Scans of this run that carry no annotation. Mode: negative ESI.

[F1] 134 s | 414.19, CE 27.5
MZ, Rel. Int.
190.10, 0.059
341.15, 0.025
396.39, 0.267
397.17, 1.000
398.12, 0.063

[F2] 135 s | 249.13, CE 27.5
MZ, Rel. Int.
73.94, 0.030
113.00, 0.040
130.94, 1.000
174.02, 0.086
205.13, 0.026

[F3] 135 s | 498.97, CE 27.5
MZ, Rel. Int.
249.07, 1.000

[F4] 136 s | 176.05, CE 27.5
MZ, Rel. Int.
132.01, 0.006
147.97, 0.042
149.00, 0.007
176.01, 1.000

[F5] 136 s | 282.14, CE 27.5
MZ, Rel. Int.
163.16, 0.028
206.98, 0.038
220.08, 0.213
221.20, 0.023
238.08, 1.000
239.23, 0.091
251.25, 0.026
264.05, 0.690
265.20, 0.090

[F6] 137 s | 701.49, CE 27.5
MZ, Rel. Int.
426.33, 0.026
568.09, 0.129
581.18, 0.049
589.81, 0.461
590.50, 0.408
670.55, 0.488
671.37, 0.065
677.81, 0.172
679.83, 0.031
683.28, 0.205
684.05, 0.188
692.51, 1.000
693.54, 0.046

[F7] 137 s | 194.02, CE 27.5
MZ, Rel. Int.
122.07, 0.042
122.98, 0.821
134.99, 0.173
194.09, 1.000

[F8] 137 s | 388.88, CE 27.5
MZ, Rel. Int.
194.02, 1.000

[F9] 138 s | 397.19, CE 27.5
MZ, Rel. Int.
324.41, 0.282
325.14, 1.000
326.23, 0.270
327.26, 0.020
355.11, 0.023
378.04, 0.077
379.11, 0.029
397.21, 0.291

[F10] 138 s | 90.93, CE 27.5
MZ, Rel. Int.
59.00, 0.068
71.04, 0.079
88.98, 0.045
90.92, 1.000

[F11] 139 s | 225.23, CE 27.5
MZ, Rel. Int.
80.95, 0.147
83.02, 1.000
84.02, 0.069
124.89, 0.074
143.05, 0.236
181.12, 0.050
191.97, 0.043
207.05, 0.537
208.11, 0.063
209.11, 0.226
210.08, 0.027

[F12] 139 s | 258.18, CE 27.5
MZ, Rel. Int.
170.08, 0.024
177.98, 0.083
198.98, 1.000
200.10, 0.026
240.14, 0.086

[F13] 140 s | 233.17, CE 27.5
MZ, Rel. Int.
161.91, 1.000
163.08, 0.082
174.04, 0.025
204.13, 0.037
216.04, 0.049

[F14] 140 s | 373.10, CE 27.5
MZ, Rel. Int.
148.91, 1.000
206.10, 0.047
223.06, 0.696
285.19, 0.135
311.15, 0.091
328.14, 0.035
329.05, 0.033
340.14, 0.026
342.14, 0.026
355.02, 0.209
356.00, 0.315
357.16, 0.027

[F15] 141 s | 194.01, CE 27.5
MZ, Rel. Int.
121.84, 0.042
122.99, 1.000
123.98, 0.050
135.00, 0.211
152.09, 0.025
193.98, 0.602

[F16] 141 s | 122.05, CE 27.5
MZ, Rel. Int.
77.93, 0.098
122.01, 1.000

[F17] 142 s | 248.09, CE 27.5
MZ, Rel. Int.
133.96, 0.265
203.97, 1.000
204.92, 0.055

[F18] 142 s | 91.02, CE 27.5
MZ, Rel. Int.
59.05, 0.058
60.98, 0.005
70.97, 0.096
89.02, 0.036
90.97, 1.000

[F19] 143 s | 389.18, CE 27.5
MZ, Rel. Int.
195.16, 0.030
215.23, 0.022
230.08, 0.020
233.00, 0.252
234.18, 0.040
245.16, 0.056
248.13, 0.038
259.18, 0.032
263.05, 0.235
264.20, 0.033
265.24, 0.083
277.06, 0.141
278.07, 0.032
289.07, 0.114
307.14, 0.851
308.31, 0.188
309.09, 1.000
310.08, 0.175
374.09, 0.039

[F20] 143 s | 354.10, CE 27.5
MZ, Rel. Int.
192.04, 1.000

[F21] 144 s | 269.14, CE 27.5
MZ, Rel. Int.
112.89, 0.049
128.94, 0.028
131.02, 0.359
150.02, 0.035
176.16, 0.029
181.04, 0.039
194.13, 0.104
207.08, 0.066
224.98, 0.407
226.05, 0.023
241.00, 0.076
251.10, 1.000
252.12, 0.040
255.07, 0.057

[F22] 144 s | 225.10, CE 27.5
MZ, Rel. Int.
81.02, 0.194
82.99, 1.000
125.11, 0.061
143.13, 0.278
181.14, 0.056
192.06, 0.106
205.92, 0.022
207.12, 0.687
208.34, 0.033
209.09, 0.058
210.18, 0.023

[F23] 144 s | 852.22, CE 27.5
MZ, Rel. Int.
254.07, 0.051
272.02, 0.306
273.08, 0.021
497.31, 0.025
499.15, 1.000
500.19, 0.182
579.14, 0.223
580.28, 0.049
690.15, 0.034
723.35, 0.027
741.27, 0.024
820.17, 0.182
821.17, 0.056
821.99, 0.020
829.24, 0.066
830.29, 0.025
833.04, 0.160
834.15, 0.169
835.05, 0.058
842.17, 0.302
843.18, 0.041

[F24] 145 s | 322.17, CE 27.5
MZ, Rel. Int.
159.99, 1.000
161.09, 0.093

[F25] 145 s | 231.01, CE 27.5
MZ, Rel. Int.
73.97, 0.801
156.00, 1.000
157.03, 0.022
187.02, 0.066
188.09, 0.051
213.12, 0.024

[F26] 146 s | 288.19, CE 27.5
MZ, Rel. Int.
130.93, 0.939
206.98, 0.025
212.98, 1.000
214.06, 0.161
226.76, 0.026
228.19, 0.026
244.02, 0.862
245.21, 0.247
270.10, 0.096

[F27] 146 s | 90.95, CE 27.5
MZ, Rel. Int.
58.96, 0.048
70.96, 0.081
88.89, 0.036
91.01, 1.000

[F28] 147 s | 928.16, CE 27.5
MZ, Rel. Int.
496.18, 0.160
509.95, 0.210
539.44, 0.273
555.08, 0.221
651.08, 0.176
693.73, 0.167
695.06, 0.227
703.30, 0.177
764.23, 0.235
777.09, 0.159
784.56, 0.158
790.43, 0.202
794.56, 0.156
796.47, 0.207
803.27, 0.429
809.86, 0.258
811.32, 0.353
828.57, 0.313
864.92, 0.776
867.24, 0.322
874.87, 0.270
877.09, 0.240
878.36, 0.190
881.65, 0.262
883.09, 0.232
883.85, 0.452
885.08, 0.510
886.37, 0.190
895.84, 0.386
897.16, 0.491
904.12, 0.192
909.19, 1.000
910.15, 0.412
910.79, 0.671
911.51, 0.601
912.36, 0.221

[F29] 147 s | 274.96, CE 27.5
MZ, Rel. Int.
109.03, 0.088
126.89, 1.000
146.99, 0.143
214.12, 0.037
229.10, 0.035
230.02, 0.260
231.13, 0.203

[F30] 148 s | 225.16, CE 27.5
MZ, Rel. Int.
81.08, 0.120
82.85, 1.000
84.05, 0.029
125.06, 0.066
143.00, 0.223
180.97, 0.046
192.07, 0.244
193.13, 0.024
207.11, 0.577
208.06, 0.057
208.96, 0.071

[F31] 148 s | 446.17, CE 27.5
MZ, Rel. Int.
334.22, 0.057
364.14, 0.152
366.10, 1.000
367.20, 0.176

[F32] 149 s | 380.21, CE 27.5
MZ, Rel. Int.
363.03, 1.000
364.05, 0.077

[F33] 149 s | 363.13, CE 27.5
MZ, Rel. Int.
265.01, 0.522
266.11, 0.085
319.07, 1.000
320.05, 0.195

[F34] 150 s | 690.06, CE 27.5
MZ, Rel. Int.
272.10, 0.114
497.36, 0.036
499.14, 1.000
500.20, 0.097
672.06, 0.035

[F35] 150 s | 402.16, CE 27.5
MZ, Rel. Int.
314.11, 0.046
328.83, 0.020
330.19, 0.026
357.01, 0.083
358.07, 0.051
385.03, 1.000
386.13, 0.145

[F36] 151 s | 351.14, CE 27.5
MZ, Rel. Int.
263.10, 0.221
264.11, 0.036
277.13, 0.030
279.09, 0.025
289.15, 0.125
290.12, 0.030
307.06, 1.000
308.11, 0.186
332.33, 0.024
333.14, 0.183
334.01, 0.037

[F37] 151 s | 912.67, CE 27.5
MZ, Rel. Int.
792.53, 0.086
793.46, 0.022
801.61, 1.000
802.43, 0.156

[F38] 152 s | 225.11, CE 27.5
MZ, Rel. Int.
80.92, 0.179
82.94, 1.000
84.02, 0.026
125.04, 0.062
143.06, 0.260
181.06, 0.048
191.99, 0.075
207.09, 0.574
208.21, 0.037
209.18, 0.093
225.27, 0.021

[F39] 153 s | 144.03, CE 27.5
MZ, Rel. Int.
124.84, 0.013
143.99, 1.000

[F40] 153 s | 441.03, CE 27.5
MZ, Rel. Int.
146.10, 0.039
162.05, 0.158
173.00, 0.133
175.03, 0.066
205.44, 0.033
206.09, 0.196
223.07, 0.134
282.17, 0.080
300.12, 0.033
326.05, 0.309
335.04, 0.026
336.16, 0.148
361.14, 0.120
363.07, 0.043
378.08, 0.051
379.14, 0.404
380.12, 0.510
395.91, 0.028
397.17, 0.963
406.78, 0.027
423.36, 0.184
424.11, 1.000
426.02, 0.032

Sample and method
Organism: Rattus norvegicus
Acquired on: Thermo Q Exactive Orbitrap
Preparation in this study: Brain hemisphere flash frozen in liquid nitrogen; reversed phase ACE Excel 2 C18-PFP column (100 x 2.1 mm, 2 um); Thermo Q Exactive Orbitrap, positive and negative modes.
Sample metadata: method: negative mode, reversed phase C18-PFP; material: brain tissue; chromatography: Reversed phase; ACE Excel 2 C18-PFP (100 x 2.1mm, 2um)
Title: Cocaine administration and withdrawal
Repository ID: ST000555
